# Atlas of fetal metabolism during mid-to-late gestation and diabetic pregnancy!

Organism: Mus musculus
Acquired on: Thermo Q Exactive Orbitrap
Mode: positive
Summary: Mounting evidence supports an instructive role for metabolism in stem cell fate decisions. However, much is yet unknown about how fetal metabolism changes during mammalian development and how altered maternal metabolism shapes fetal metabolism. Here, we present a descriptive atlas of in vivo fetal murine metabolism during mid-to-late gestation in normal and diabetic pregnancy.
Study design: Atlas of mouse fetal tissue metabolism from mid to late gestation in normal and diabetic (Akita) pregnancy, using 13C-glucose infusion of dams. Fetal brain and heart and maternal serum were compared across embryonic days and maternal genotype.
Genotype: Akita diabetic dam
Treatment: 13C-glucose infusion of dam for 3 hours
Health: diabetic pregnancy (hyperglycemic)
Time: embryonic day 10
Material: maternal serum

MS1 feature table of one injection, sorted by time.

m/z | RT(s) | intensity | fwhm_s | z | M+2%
174.0579 | 234 | 2.9e4 | 102 | - | -
113.0598 | 234 | 2.6e4 | 51 | - | -
332.1506 | 234 | 2.6e4 | 26 | - | -
158.1695 | 234 | 2.3e4 | 16 | - | -
352.1966 | 234 | 2.0e4 | 16 | - | -
246.0966 | 234 | 1.3e4 | 16 | - | -
166.0644 | 238 | 1.4e5 | 29 | - | -
227.1242 | 238 | 1.1e5 | 26 | - | -
166.0597 | 238 | 8.3e4 | 19 | - | -
166.0916 | 238 | 7.6e4 | 32 | - | -
214.0502 | 238 | 6.6e4 | 22 | - | -
259.0528 | 238 | 5.5e4 | 48 | - | -
331.1480 | 238 | 5.1e4 | 42 | - | -
90.0553 | 238 | 3.9e4 | 61 | - | -
174.0756 | 238 | 3.9e4 | 96 | - | -
158.1390 | 238 | 3.9e4 | 29 | - | -
171.1373 | 238 | 3.1e4 | 99 | - | -
138.0547 | 238 | 2.9e4 | 45 | - | -
208.0874 | 238 | 2.7e4 | 26 | - | -
320.1498 | 238 | 2.7e4 | 22 | - | -
241.0422 | 238 | 2.2e4 | 29 | - | -
152.0373 | 238 | 2.0e4 | 23 | - | -
339.1397 | 238 | 1.9e4 | 13 | - | -
255.1438 | 238 | 1.6e4 | 32 | - | -
282.2210 | 238 | 1.5e4 | 19 | - | -
178.0352 | 238 | 1.4e4 | 55 | - | -
166.0285 | 241 | 2.9e5 | 19 | 1 | 17
325.1528 | 241 | 1.4e5 | 29 | 1 | -
114.0341 | 241 | 1.2e5 | 19 | - | -
212.1278 | 241 | 1.2e5 | 105 | - | -
212.0119 | 241 | 1.0e5 | 42 | - | -
334.1578 | 241 | 8.9e4 | 45 | - | -
148.1329 | 241 | 6.9e4 | 19 | - | -
114.0623 | 241 | 6.8e4 | 32 | - | -
166.0980 | 241 | 6.6e4 | 22 | - | -
199.1560 | 241 | 5.7e4 | 22 | - | -
114.0629 | 241 | 5.1e4 | 19 | - | -
234.1138 | 241 | 4.5e4 | 22 | - | -
237.0864 | 241 | 4.2e4 | 22 | - | -
215.1020 | 241 | 3.9e4 | 58 | - | -
